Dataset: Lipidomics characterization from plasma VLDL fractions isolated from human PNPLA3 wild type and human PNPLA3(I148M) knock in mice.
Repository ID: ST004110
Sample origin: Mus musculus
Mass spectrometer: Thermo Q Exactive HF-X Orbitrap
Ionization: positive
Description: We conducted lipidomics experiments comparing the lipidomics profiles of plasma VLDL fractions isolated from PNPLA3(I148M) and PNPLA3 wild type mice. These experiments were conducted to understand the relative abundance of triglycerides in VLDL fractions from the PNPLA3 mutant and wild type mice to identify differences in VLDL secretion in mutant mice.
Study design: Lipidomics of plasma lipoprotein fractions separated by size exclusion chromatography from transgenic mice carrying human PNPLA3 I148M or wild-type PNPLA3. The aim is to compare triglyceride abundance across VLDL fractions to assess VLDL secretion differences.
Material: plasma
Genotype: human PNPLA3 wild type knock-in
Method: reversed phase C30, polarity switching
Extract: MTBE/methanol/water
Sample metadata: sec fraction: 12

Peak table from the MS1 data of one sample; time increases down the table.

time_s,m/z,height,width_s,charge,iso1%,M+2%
739,359.1674,1.4e5,141,-,-,-
739,213.1710,1.4e5,58,-,-,-
739,414.2694,1.4e5,21,-,-,-
739,384.3259,1.4e5,22,-,-,-
739,546.2854,1.2e5,30,-,-,-
739,280.1761,1.2e5,360,-,-,-
739,674.6198,1.2e5,7,-,-,-
739,360.3234,4.2e5,8,-,-,-
739,251.1114,4.0e5,13,-,-,-
739,281.1219,3.5e5,12,-,-,-
739,339.1387,3.5e5,11,-,-,-
739,393.4218,2.5e5,7,-,-,-
739,268.1397,2.0e5,239,-,-,-
739,375.3890,2.0e5,6,-,-,-
739,301.1619,1.8e5,36,-,-,-
739,327.1776,1.6e5,46,-,-,-
739,999.2890,1.4e5,4,-,-,-
739,717.6140,1.4e5,44,-,-,-
739,339.2139,1.4e5,106,-,-,-
739,998.2893,1.4e5,4,-,-,-
739,209.1649,1.3e5,4,-,-,-
740,265.0906,3.6e5,10,-,-,-
740,757.6210,2.4e5,4,-,-,-
740,388.8004,2.3e5,9,2,73,-
740,720.6362,1.7e5,5,-,-,-
740,240.1452,1.7e5,307,-,-,-
740,310.1123,1.6e5,6,-,-,-
740,240.1083,1.5e5,9,-,-,-
740,201.1597,1.5e5,92,-,-,-
740,367.1705,1.2e5,8,-,-,-
741,395.3505,3.9e5,11,-,-,-
741,753.7195,3.9e5,22,-,-,-
741,353.1544,3.0e5,14,-,-,-
741,381.1493,2.8e5,10,-,-,-
741,272.1548,2.7e5,9,-,-,-
741,224.7895,2.5e5,13,-,-,-
741,241.0696,2.3e5,18,-,-,-
741,223.0700,2.0e5,16,-,-,-
741,567.4919,2.0e5,21,-,-,-
741,325.1981,1.9e5,69,-,-,-
741,430.3640,1.9e5,23,-,-,-
741,265.2386,1.8e5,129,-,-,-
741,512.3011,1.8e5,7,-,-,-
741,270.2426,1.8e5,90,-,-,-
741,747.5661,1.7e5,17,-,-,-
741,203.1503,1.6e5,26,-,-,-
741,855.7418,1.6e5,26,-,-,-
741,256.1907,1.5e5,52,-,-,-
741,313.1619,1.4e5,51,-,-,-
741,585.4778,1.4e5,4,-,-,-
741,393.3335,1.4e5,12,-,-,-
741,265.1269,1.3e5,8,-,-,-
741,282.1174,1.3e5,14,-,-,-
741,337.1979,1.2e5,4,-,-,-
742,709.6920,4.4e5,22,1,42,-
742,769.6912,3.9e5,29,-,-,-
742,253.1273,3.5e5,21,-,-,-
742,275.1235,2.8e5,63,-,-,-
742,229.1547,2.1e5,235,-,-,-
742,437.3607,1.9e5,19,-,-,-
742,751.6325,1.9e5,15,-,-,-
742,723.7080,1.7e5,16,-,-,-
742,266.1473,1.7e5,31,-,-,-
742,828.6164,1.7e5,4,-,-,-
742,999.8709,1.6e5,6,-,-,-
742,577.5671,1.6e5,30,-,-,-
742,240.1898,1.5e5,32,-,-,-
742,736.6346,1.3e5,5,-,-,-
742,679.6351,1.2e5,22,-,-,-
742,207.1494,1.0e5,8,-,-,-
743,281.1722,2.1e5,207,-,-,-
743,287.1465,1.8e5,50,-,-,-
743,749.7246,1.8e5,19,-,-,-
743,297.2034,1.7e5,400,-,-,-
743,415.2113,1.7e5,140,-,-,-
743,256.0868,1.6e5,3,-,-,-
743,323.1454,1.6e5,132,-,-,-
743,227.1002,1.6e5,23,-,-,-
743,311.1441,1.5e5,12,-,-,-
743,309.2278,1.4e5,116,-,-,-
743,551.2408,1.4e5,8,-,-,-
743,313.1167,1.3e5,37,-,-,-
743,275.2774,1.2e5,35,-,-,-
744,443.1828,2.0e5,30,-,-,-
744,409.2550,1.2e5,17,-,-,-
744,822.5994,1.0e5,7,-,-,-
745,755.6775,3.1e5,31,-,-,-
745,814.7146,2.8e5,22,1,76,-
745,725.6880,2.5e5,10,1,55,-
745,785.6881,2.1e5,7,-,-,-
745,761.6895,2.1e5,15,-,-,-
745,750.7224,2.0e5,24,-,-,-
745,266.1727,1.7e5,58,-,-,-
745,741.5548,1.7e5,4,-,-,-
745,875.7562,1.7e5,12,-,-,-
745,421.3518,1.7e5,79,-,-,-
745,365.1924,1.4e5,53,-,-,-
745,302.2336,1.2e5,27,-,-,-
745,277.2020,1.1e5,9,-,-,-
745,293.1968,1.1e5,7,-,-,-
